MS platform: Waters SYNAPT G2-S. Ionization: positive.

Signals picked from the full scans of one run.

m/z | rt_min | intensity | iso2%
207.135 | 9.59 | 1.7e2 | -
192.142 | 9.59 | 1.7e2 | -
399.208 | 9.59 | 1.4e2 | -
131.079 | 9.59 | 1.3e2 | -
195.115 | 9.59 | 1.1e2 | -
335.192 | 9.61 | 4.0e2 | -
135.075 | 9.61 | 2.7e2 | -
194.116 | 9.63 | 3.2e2 | -
260.887 | 9.63 | 3.0e2 | -
172.973 | 9.63 | 2.6e2 | -
179.102 | 9.63 | 2.0e2 | -
225.909 | 9.63 | 1.6e2 | -
104.063 | 9.63 | 1.4e2 | -
149.018 | 9.68 | 3.2e2 | -
114.965 | 9.68 | 2.5e2 | -
158.091 | 9.68 | 2.2e2 | -
240.091 | 9.68 | 1.7e2 | -
247.893 | 9.68 | 1.7e2 | -
118.079 | 9.68 | 1.6e2 | -
461.185 | 9.69 | 2.1e2 | -
199.145 | 9.69 | 2.0e2 | -
112.960 | 9.69 | 2.0e2 | -
144.075 | 9.69 | 1.7e2 | -
117.064 | 9.69 | 1.6e2 | -
175.144 | 9.71 | 4.5e2 | -
171.114 | 9.71 | 2.7e2 | -
211.167 | 9.71 | 2.3e2 | -
197.913 | 9.71 | 2.2e2 | -
207.171 | 9.71 | 2.0e2 | -
327.198 | 9.71 | 1.5e2 | -
397.189 | 9.71 | 1.4e2 | -
310.208 | 9.71 | 1.4e2 | -
119.043 | 9.73 | 3.3e2 | -
302.082 | 9.73 | 1.9e2 | -
229.197 | 9.73 | 1.2e2 | -
491.298 | 9.74 | 2.6e2 | -
133.057 | 9.74 | 2.0e2 | -
209.149 | 9.74 | 1.8e2 | -
121.094 | 9.74 | 1.8e2 | -
100.503 | 9.76 | 3.4e2 | -
228.192 | 9.76 | 2.6e2 | -
230.887 | 9.76 | 2.1e2 | -
172.128 | 9.76 | 1.5e2 | -
198.181 | 9.76 | 1.5e2 | -
222.955 | 9.76 | 1.4e2 | -
135.111 | 9.77 | 4.1e2 | -
309.204 | 9.77 | 2.6e2 | -
149.090 | 9.77 | 2.0e2 | -
105.948 | 9.77 | 1.9e2 | -
291.156 | 9.77 | 1.9e2 | -
167.140 | 9.77 | 1.7e2 | -
233.114 | 9.77 | 1.3e2 | -
195.098 | 9.77 | 1.3e2 | -
233.078 | 9.79 | 3.6e2 | -
193.118 | 9.79 | 3.2e2 | -
190.930 | 9.79 | 2.7e2 | -
288.287 | 9.79 | 2.3e2 | -
95.079 | 9.79 | 1.9e2 | -
149.127 | 9.79 | 1.8e2 | -
189.124 | 9.79 | 1.8e2 | -
93.063 | 9.79 | 1.8e2 | -
290.856 | 9.79 | 1.7e2 | -
284.293 | 9.80 | 3.0e2 | -
253.139 | 9.80 | 2.9e2 | -
213.104 | 9.80 | 2.9e2 | -
101.957 | 9.80 | 2.6e2 | -
191.938 | 9.80 | 2.1e2 | -
373.221 | 9.80 | 1.2e2 | -
312.328 | 9.83 | 3.5e2 | -
284.296 | 9.83 | 3.2e2 | -
429.249 | 9.83 | 2.5e2 | -
235.167 | 9.83 | 2.4e2 | -
267.156 | 9.83 | 2.0e2 | -
205.118 | 9.83 | 1.8e2 | -
145.949 | 9.83 | 1.6e2 | -
171.097 | 9.83 | 1.5e2 | -
189.087 | 9.83 | 1.4e2 | -
183.106 | 9.89 | 2.9e2 | -
101.053 | 9.89 | 2.1e2 | -
192.143 | 9.89 | 1.9e2 | -
211.092 | 9.89 | 1.6e2 | -
135.986 | 9.89 | 1.4e2 | -
111.073 | 9.89 | 1.3e2 | -
209.111 | 9.90 | 4.5e2 | -
181.104 | 9.90 | 3.2e2 | -
319.194 | 9.90 | 2.3e2 | -
265.141 | 9.90 | 2.1e2 | -
205.155 | 9.90 | 1.7e2 | -
131.079 | 9.90 | 1.3e2 | -
156.885 | 9.92 | 3.2e2 | -
293.109 | 9.92 | 2.9e2 | -
225.909 | 9.92 | 2.7e2 | -
163.108 | 9.92 | 2.6e2 | -
163.143 | 9.92 | 2.3e2 | -
138.965 | 9.92 | 2.2e2 | -
119.079 | 9.92 | 2.1e2 | -
131.944 | 9.92 | 2.0e2 | -
281.172 | 9.93 | 4.3e2 | -
102.085 | 9.93 | 4.3e2 | -
413.276 | 9.93 | 3.6e2 | -
159.111 | 9.93 | 2.5e2 | -
203.176 | 9.93 | 2.5e2 | -
219.172 | 9.93 | 2.1e2 | -
285.168 | 9.93 | 1.6e2 | -
183.109 | 9.95 | 4.2e2 | -
143.954 | 9.95 | 2.8e2 | -
291.195 | 9.95 | 2.3e2 | -
125.958 | 9.95 | 2.2e2 | -
179.139 | 9.95 | 2.2e2 | -
262.113 | 9.95 | 2.0e2 | -
327.198 | 9.95 | 1.9e2 | -
251.127 | 9.95 | 1.6e2 | -
657.334 | 9.97 | 3.5e2 | -
284.236 | 9.97 | 3.4e2 | -
189.160 | 9.97 | 3.3e2 | -
249.144 | 9.97 | 2.9e2 | -
175.107 | 9.97 | 2.8e2 | -
305.214 | 9.97 | 2.4e2 | -
185.111 | 9.97 | 2.3e2 | -
277.141 | 9.97 | 2.2e2 | -
146.975 | 9.97 | 2.2e2 | -
95.079 | 9.97 | 2.2e2 | -
261.133 | 9.97 | 2.2e2 | -
275.128 | 9.97 | 1.0e2 | -
293.115 | 9.99 | 3.8e2 | -
673.307 | 9.99 | 2.5e2 | -
114.085 | 9.99 | 1.9e2 | -
156.133 | 9.99 | 1.6e2 | -
177.123 | 10.00 | 3.7e2 | -
241.879 | 10.00 | 2.6e2 | -
192.943 | 10.00 | 2.3e2 | -
158.092 | 10.00 | 2.1e2 | -
239.160 | 10.00 | 2.1e2 | -
253.179 | 10.00 | 1.5e2 | -
371.235 | 10.00 | 1.1e2 | -
315.217 | 10.01 | 4.5e2 | -
345.205 | 10.01 | 4.0e2 | -
180.075 | 10.01 | 2.6e2 | -
123.110 | 10.01 | 2.5e2 | -
290.860 | 10.01 | 1.7e2 | -
269.134 | 10.01 | 1.5e2 | -
124.958 | 10.03 | 4.3e2 | -
279.156 | 10.03 | 3.0e2 | -
115.972 | 10.03 | 2.4e2 | -
91.047 | 10.03 | 2.2e2 | -
361.181 | 10.03 | 2.2e2 | -
341.198 | 10.03 | 1.8e2 | -
163.033 | 10.03 | 1.7e2 | -
398.172 | 10.03 | 1.5e2 | -
144.076 | 10.03 | 1.0e2 | -
291.159 | 10.05 | 4.2e2 | -
197.125 | 10.05 | 3.7e2 | -
558.440 | 10.05 | 3.6e2 | -
297.168 | 10.05 | 3.2e2 | -
345.210 | 10.05 | 2.9e2 | -
307.135 | 10.05 | 2.6e2 | -
295.194 | 10.05 | 2.4e2 | -
235.128 | 10.05 | 2.3e2 | -
124.949 | 10.05 | 2.1e2 | -
167.982 | 10.05 | 1.9e2 | -
97.984 | 10.05 | 1.8e2 | -
77.032 | 10.05 | 1.8e2 | -
343.191 | 10.05 | 9.9e1 | -
491.294 | 10.11 | 2.7e2 | -
263.161 | 10.11 | 2.5e2 | -
97.956 | 10.11 | 2.4e2 | -
149.054 | 10.11 | 2.2e2 | -
195.908 | 10.11 | 2.1e2 | -
145.095 | 10.11 | 2.0e2 | -
414.280 | 10.11 | 1.7e2 | -
223.166 | 10.11 | 1.6e2 | -
389.192 | 10.14 | 3.5e2 | -
192.144 | 10.14 | 3.3e2 | -
114.965 | 10.14 | 2.1e2 | -
172.128 | 10.14 | 1.9e2 | -
157.095 | 10.14 | 1.7e2 | -
414.145 | 10.14 | 1.6e2 | -
138.984 | 10.14 | 1.5e2 | -
140.990 | 10.17 | 4.6e2 | -
275.163 | 10.19 | 3.9e2 | -
111.962 | 10.19 | 3.2e2 | -
343.213 | 10.20 | 4.5e2 | -
437.272 | 10.20 | 3.6e2 | -
397.276 | 10.20 | 3.2e2 | -
213.105 | 10.20 | 2.5e2 | -
281.172 | 10.20 | 2.0e2 | -
251.158 | 10.20 | 1.5e2 | -
158.091 | 10.20 | 1.5e2 | -
291.138 | 10.20 | 9.8e1 | -
266.151 | 10.22 | 2.4e2 | -
187.108 | 10.22 | 2.3e2 | -
191.935 | 10.22 | 2.3e2 | -
343.225 | 10.22 | 2.0e2 | -
337.129 | 10.22 | 1.7e2 | -
113.053 | 10.22 | 1.1e2 | -
267.194 | 10.23 | 4.3e2 | -
221.150 | 10.23 | 4.0e2 | -
217.157 | 10.23 | 2.5e2 | -
261.128 | 10.23 | 1.7e2 | -
189.124 | 10.23 | 1.3e2 | -
